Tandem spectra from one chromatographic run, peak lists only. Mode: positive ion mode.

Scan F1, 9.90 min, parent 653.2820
large [above 30% of base peak]: [597.2203 653.2836 541.1578]
medium [5-30%]: [329.0975 409.0639]
small [below 5%]: [385.1605]

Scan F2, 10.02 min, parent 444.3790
large [above 30% of base peak]: [427.2213]
medium [5-30%]: [409.2191 426.2371 367.2667 386.3115 408.2194]
small [below 5%]: [369.3348 139.0095 123.1018 109.1121 125.1182 381.3032 393.3109 391.3084]

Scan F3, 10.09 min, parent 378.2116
large [above 30% of base peak]: [360.2911 361.2492 98.9991 113.1202 157.1513 248.0323]
medium [5-30%]: [141.1570 115.0138 111.0574 101.1070 123.0868 359.3390 343.2698 318.1185]

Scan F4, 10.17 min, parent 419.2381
large [above 30% of base peak]: [401.3362 402.3132]
medium [5-30%]: [363.3005 359.1534 361.2680 383.3986 331.3450 373.3850 375.3420 400.3811 377.1763 293.3105 164.9850 384.2947]

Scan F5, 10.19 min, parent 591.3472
large [above 30% of base peak]: [573.4969 574.4176]
medium [5-30%]: [461.2773 531.3578 533.3029 503.2761 572.6400 515.1887 529.4371 517.2900 530.7242 547.2716 556.3665 433.3493]

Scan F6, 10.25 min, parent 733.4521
large [above 30% of base peak]: [716.5509 715.6516 673.4455 603.4054 698.4729 714.8651]
medium [5-30%]: [545.3436 645.3745 604.3804 689.3156 697.5020 675.4896 459.5033 657.5679]

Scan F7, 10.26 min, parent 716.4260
large [above 30% of base peak]: [410.1710 207.1078 548.1393 660.2919]
medium [5-30%]: [699.4747 191.2153 604.4031 698.5211 285.1104 697.7579 508.2880 681.4598 586.3386 151.0656]

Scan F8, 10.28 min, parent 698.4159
large [above 30% of base peak]: [642.3231 508.2785]
medium [5-30%]: [452.1792 586.2316 680.6290 191.0739]
small [below 5%]: [681.4733]

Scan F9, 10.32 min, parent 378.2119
large [above 30% of base peak]: [360.3456 99.0979 97.0705 361.2474 248.2023 115.0724 157.0768 101.0396 359.2958]
medium [5-30%]: [123.1286 343.2085 231.2102 142.1479 171.0844]

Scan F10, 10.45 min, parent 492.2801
large [above 30% of base peak]: [474.4330 475.3605 473.5204 362.3108]
medium [5-30%]: [432.3534 457.3970 157.0585 123.1303 113.0852 456.5534 141.1459 248.2053 434.1575 210.1738]

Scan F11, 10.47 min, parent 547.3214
large [above 30% of base peak]: [529.3782 530.4235]
medium [5-30%]: [417.2935 528.5164 487.3203 489.3353 459.2034 311.2763 512.4427 503.2985 237.2252 473.3920 471.4373 401.3002]

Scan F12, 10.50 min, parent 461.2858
large [above 30% of base peak]: [443.3719 444.2838]
medium [5-30%]: [401.1920 303.1975 442.4442 405.3225 289.2480 403.2988 425.4009 141.1727 426.3071 415.4274 329.2680 307.2125]

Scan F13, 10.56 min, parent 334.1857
large [above 30% of base peak]: [317.1916 316.1668 97.0625]
medium [5-30%]: [169.1658 157.1158 113.1192 167.0922 115.0248 171.0383 101.0993 109.0695 204.1525 299.1441 149.1120]

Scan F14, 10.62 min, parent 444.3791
large [above 30% of base peak]: [427.2594]
medium [5-30%]: [426.3038 409.3481 399.2332 367.2162 386.3232]
small [below 5%]: [381.2899 325.3861 369.2415 401.2492 313.2464 255.2573 123.1550 383.7852]

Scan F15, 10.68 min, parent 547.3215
large [above 30% of base peak]: [529.4551 530.3764]
medium [5-30%]: [487.2557 417.2164 528.7234 503.3987 459.3864 489.3907 511.3973 512.4055 311.2740 485.5590 501.4007 473.0452]

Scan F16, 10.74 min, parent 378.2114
large [above 30% of base peak]: [361.3063 157.1490 97.1237 99.0463 248.1028 113.0950 123.0882 318.1484 155.1515 359.6723 111.0836 141.0805 171.2093]
medium [5-30%]: [95.1226]

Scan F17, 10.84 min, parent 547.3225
large [above 30% of base peak]: [529.4263 530.3757]
medium [5-30%]: [417.1550 487.2167 528.5112 311.3105 489.2259 501.4252 511.5391 512.3455 237.1964 357.2508 503.3068 447.3459]

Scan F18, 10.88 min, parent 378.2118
large [above 30% of base peak]: [361.2129 360.3153 115.1179 248.2113 97.1208 113.0491]
medium [5-30%]: [157.1514 123.0905 111.1102 231.1983 318.1939 141.1600 343.2299 290.2916]

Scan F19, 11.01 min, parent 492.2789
large [above 30% of base peak]: [474.3455 475.2132 362.2600 473.3626 432.2217 457.3478]
medium [5-30%]: [123.1060 248.1600 157.1372 115.1423 434.2164 113.0835 404.3278 111.1114]

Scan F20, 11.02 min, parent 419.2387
large [above 30% of base peak]: [401.2181]
medium [5-30%]: [402.1626 363.2216 359.1756 305.1020 361.2843 331.2910 373.3494 275.2616 375.2701 123.0986 383.2635 384.2599 377.1214]

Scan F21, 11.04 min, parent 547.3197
large [above 30% of base peak]: [529.4886 530.4119]
medium [5-30%]: [487.2048 237.2912 417.2611 528.7513 311.3826 459.2423 489.3423 473.3947 512.4343 511.5303 485.5326 135.1200]

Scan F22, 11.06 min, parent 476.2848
large [above 30% of base peak]: [459.3560 460.2868]
medium [5-30%]: [417.2886 421.3397 441.2751 458.4011 419.3180 347.1219 431.3077 442.2591 389.2933 346.1923 433.4150]
small [below 5%]: [415.4449]

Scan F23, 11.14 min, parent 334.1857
large [above 30% of base peak]: [317.2384]
medium [5-30%]: [316.1673 299.1533 169.0613 171.1344 101.0630 97.0780 99.0213 113.1284 149.1575 157.2057 317.8636 166.8015 115.0744]

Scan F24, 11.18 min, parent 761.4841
large [above 30% of base peak]: [219.1582]
medium [5-30%]: [744.6222 743.6688 631.5527 688.5438 203.1675 701.5864 485.3984 632.4282 576.4249]
small [below 5%]: [687.5327 486.4756 184.1151 573.3937]

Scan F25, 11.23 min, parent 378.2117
large [above 30% of base peak]: [360.3102 361.1366 99.0622 115.0910 113.0807 97.0664]
medium [5-30%]: [248.1623 111.0772 157.0719 101.1328 141.1211 334.1808 318.1563 109.0670]

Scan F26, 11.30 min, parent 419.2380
large [above 30% of base peak]: [109.1008 123.0802 401.3043 123.0419 95.0854 153.0510 123.1169 174.2188 359.1837 109.0656 380.9172 143.1363 372.6783 98.0695]

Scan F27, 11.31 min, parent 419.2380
large [above 30% of base peak]: [401.3662 363.2543 402.2430]
medium [5-30%]: [383.2306 359.2625 361.2809 289.2393 373.3905 123.1145 384.4286 375.2949 400.4908 345.2131 331.3214]

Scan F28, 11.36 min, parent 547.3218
large [above 30% of base peak]: [529.4343 530.4355]
medium [5-30%]: [417.3498 489.4077 487.4305 459.3987 512.3684 528.4861 311.2877 511.5509 433.2933 501.5537 485.4654 473.4050]

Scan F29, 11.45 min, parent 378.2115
large [above 30% of base peak]: [360.2577 99.0355 115.1363 157.1089 361.2574 123.1579 111.0974 113.0363 141.0540 101.0426 248.2108 318.2881]
medium [5-30%]: [343.1993 359.3855]

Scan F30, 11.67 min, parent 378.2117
large [above 30% of base peak]: [360.3875 361.2073 99.0925 248.1614 115.1311 113.1105 141.0929 101.1373 111.1295]
medium [5-30%]: [157.0594 359.4435 123.0638 155.1519 315.3668]

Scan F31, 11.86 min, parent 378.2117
large [above 30% of base peak]: [360.2768 361.2567 99.0350 101.1178 247.9906 113.0997 157.0826 97.1112 123.0952 141.1568 359.3870 111.1039]
medium [5-30%]: [171.1335 320.1759]

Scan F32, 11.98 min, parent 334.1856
large [above 30% of base peak]: [317.2404 316.1906 97.0600 101.1275 169.1005 171.1658]
medium [5-30%]: [115.0795 113.1450 157.1408 99.0833 166.9579 111.1224 109.1426 123.0878]

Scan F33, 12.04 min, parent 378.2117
large [above 30% of base peak]: [360.3144 361.2857 115.0655 99.0358 248.1345 123.1067]
medium [5-30%]: [141.1679 343.0759 113.0842 101.0885 359.3903 157.1541 336.0192 342.1755]

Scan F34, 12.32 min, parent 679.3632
large [above 30% of base peak]: [661.4376 662.5571 621.4528 549.4311 623.4954 619.4323]
medium [5-30%]: [591.2326 405.2840 618.5311 632.8856 605.4225 521.4634 505.4391 633.6908]

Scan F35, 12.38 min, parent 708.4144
large [above 30% of base peak]: [621.4300]
medium [5-30%]: [622.3251 691.5704 690.5536 650.5685 273.2903 578.4506 673.3690 648.5004 678.0867]
small [below 5%]: [392.4418 255.1780 504.4364 503.5115]

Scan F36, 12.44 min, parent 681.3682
large [above 30% of base peak]: [622.3374 621.3349 639.3532]
medium [5-30%]: [663.4273 625.3909 664.4233 551.4634 672.2942 475.3330 583.2620]
small [below 5%]: [462.9454 437.3124 492.0739 481.3618]

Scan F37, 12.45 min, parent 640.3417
large [above 30% of base peak]: [623.4476 584.3022 433.2805]
medium [5-30%]: [388.3170 434.2164 622.5015 583.4080 332.2173 542.6475 353.2932 528.2550 612.3166 596.6025]
small [below 5%]: [243.1487]

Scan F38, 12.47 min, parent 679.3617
large [above 30% of base peak]: [184.1092]
medium [5-30%]: [283.1235 662.6197 185.0656 308.8588 547.4944 605.4763 581.6926 549.3184 235.1110 421.0276 661.4879 463.4644]
small [below 5%]: [538.4576]

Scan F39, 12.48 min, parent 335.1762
large [above 30% of base peak]: [279.1393 243.1884 271.2341]
medium [5-30%]: [223.0967 277.2659 317.3263 281.2274 215.2216 213.2148 205.0891]
small [below 5%]: [305.2602]

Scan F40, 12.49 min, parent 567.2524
large [above 30% of base peak]: [567.2538]
medium [5-30%]: [511.1920 378.0951 377.0925 510.1893 455.1283 454.1242 280.1173]
small [below 5%]: [379.0988 216.1451 223.0521 428.7447 490.9331 272.2137]

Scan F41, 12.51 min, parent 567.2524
large [above 30% of base peak]: [511.2192 510.2618]
medium [5-30%]: [336.1905 509.2620 337.2191 335.1388 272.2289 271.2330]
small [below 5%]: [454.1609 455.2015 273.2104 280.1339 216.1030 279.2289]

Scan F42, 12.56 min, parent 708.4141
large [above 30% of base peak]: [621.5259 689.6202 184.0636 650.4227 622.5372 647.5737]
medium [5-30%]: [578.5406 690.6672 319.2955 390.2249 520.2797 691.5850 366.1031 592.3028]

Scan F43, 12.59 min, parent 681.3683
large [above 30% of base peak]: [622.4091 551.3214 621.4288 663.5000 184.0411]
medium [5-30%]: [493.2444 567.3334 500.5711 185.1092 237.0842 593.4429 672.8965 437.3625 507.4717]

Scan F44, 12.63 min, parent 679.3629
large [above 30% of base peak]: [184.0552 661.5250 662.4831]
medium [5-30%]: [619.4222 591.1286 185.0862 549.4185 623.4200 621.5488 626.3868 395.2348 393.3323 305.2665 415.4940]

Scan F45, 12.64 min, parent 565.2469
large [above 30% of base peak]: [509.2343]
medium [5-30%]: [335.1657 271.2212 547.4477 279.1165]
small [below 5%]: [453.1841 241.2837 215.1347 548.3691 505.4608]

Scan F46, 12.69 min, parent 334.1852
large [above 30% of base peak]: [317.1992 316.2217 115.1089]
medium [5-30%]: [171.1274 149.1154 169.1376 157.1250 155.1451 113.1436 141.1233 99.0525 111.1415 299.1411 232.1923]

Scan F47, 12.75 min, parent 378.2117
large [above 30% of base peak]: [360.2386 361.2685 99.0584 97.0671 157.1097 123.0746 113.0494 141.1500 248.2177]
medium [5-30%]: [95.1215 231.2671 155.1407 318.2351 261.2383]

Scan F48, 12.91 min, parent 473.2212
large [above 30% of base peak]: [361.1928 473.2217 417.1591 417.2557]
medium [5-30%]: [361.0963 147.0208 165.0312 229.0027 117.0099 305.1306 305.0338]
small [below 5%]: [147.1171 387.1489 210.9929]

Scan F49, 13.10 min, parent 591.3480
large [above 30% of base peak]: [573.4706 574.4386]
medium [5-30%]: [461.2731 531.1802 533.2484 572.5771 403.2318 556.4164 503.5089 515.3511 459.3244 405.2994 529.4991 431.3631]

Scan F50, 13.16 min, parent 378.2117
large [above 30% of base peak]: [360.3438 361.2525 99.1172 248.2291 157.1618 123.1378 111.0607 113.1101 359.7058 141.0437 115.1468 97.1335]
medium [5-30%]: [101.0694 343.3239]

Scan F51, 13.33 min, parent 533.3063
large [above 30% of base peak]: [515.2959 516.3735 524.8043 473.2952]
medium [5-30%]: [403.2655 475.2844 497.4975 445.2543 459.3325 487.3673 457.3006 433.1375 489.2648 521.9334]

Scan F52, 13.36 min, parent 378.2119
large [above 30% of base peak]: [360.3943 99.0643 361.3027 248.2191 111.1437 123.1038 113.0800 141.1859 157.1162 97.1153]
medium [5-30%]: [359.3238 318.2954 343.2947 109.1120]

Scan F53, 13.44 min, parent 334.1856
large [above 30% of base peak]: [317.2071 316.2049]
medium [5-30%]: [97.1269 171.0538 101.1306 149.0881 99.0587 113.1254 155.0006 157.0302 169.1122 167.1150 299.2605 123.1489]

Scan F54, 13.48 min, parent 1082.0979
large [above 30% of base peak]: [1065.2147 601.1213 573.1250]
medium [5-30%]: [1064.5057 1063.3868 619.1714]

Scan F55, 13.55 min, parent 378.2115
large [above 30% of base peak]: [361.2179 360.2865 99.0509 97.0537 115.0343 157.1413 101.1092 113.0386 248.1313 123.1629]
medium [5-30%]: [359.3056 111.1526 141.0130 318.2462]

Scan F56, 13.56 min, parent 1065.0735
large [above 30% of base peak]: [573.1283 601.1451]
medium [5-30%]: [1047.8135 1046.8827 619.0791 518.9606 537.6246 1021.5736 762.3559 909.8856 1029.1656 833.5597 1026.9808 892.2629]

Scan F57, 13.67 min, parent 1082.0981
large [above 30% of base peak]: [1065.2015 601.1144 573.1434]
medium [5-30%]: [1064.5758 1063.6810 619.2313 1062.3647 701.3040]
small [below 5%]: [1021.7405 821.8157 635.4675 1022.4124 713.5791 991.9216]

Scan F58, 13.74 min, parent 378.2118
large [above 30% of base peak]: [360.3386 99.0793 115.0828 361.2679 248.1650 157.1579 113.0449 101.0957]
medium [5-30%]: [123.1609 141.1691 318.2160 111.0846 342.3743 139.1317]

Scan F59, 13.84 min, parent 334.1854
large [above 30% of base peak]: [317.1298 316.3432 113.1072 157.0821 169.0983 101.0771 111.1303]
medium [5-30%]: [115.1442 99.1383 109.1292 149.1056 123.1130 125.0368 127.1171]

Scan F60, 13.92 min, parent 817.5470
large [above 30% of base peak]: [283.0191]
medium [5-30%]: [184.0730 535.4694 634.5081 123.0421 102.9315 275.9743 718.0488 237.1133 619.8746 337.3472 379.8611 204.0326 274.2832]

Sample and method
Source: Homo sapiens
Acquired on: LTQ Orbitrap Velos
This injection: method: lipidomics LC-MS/MS positive mode, LTQ Orbitrap Velos; treatment: mock infection (no virus); material: hepatocarcinoma cell line cells; extract: chloroform/methanol lipid phase (MPLEx); time: 72 h
Title: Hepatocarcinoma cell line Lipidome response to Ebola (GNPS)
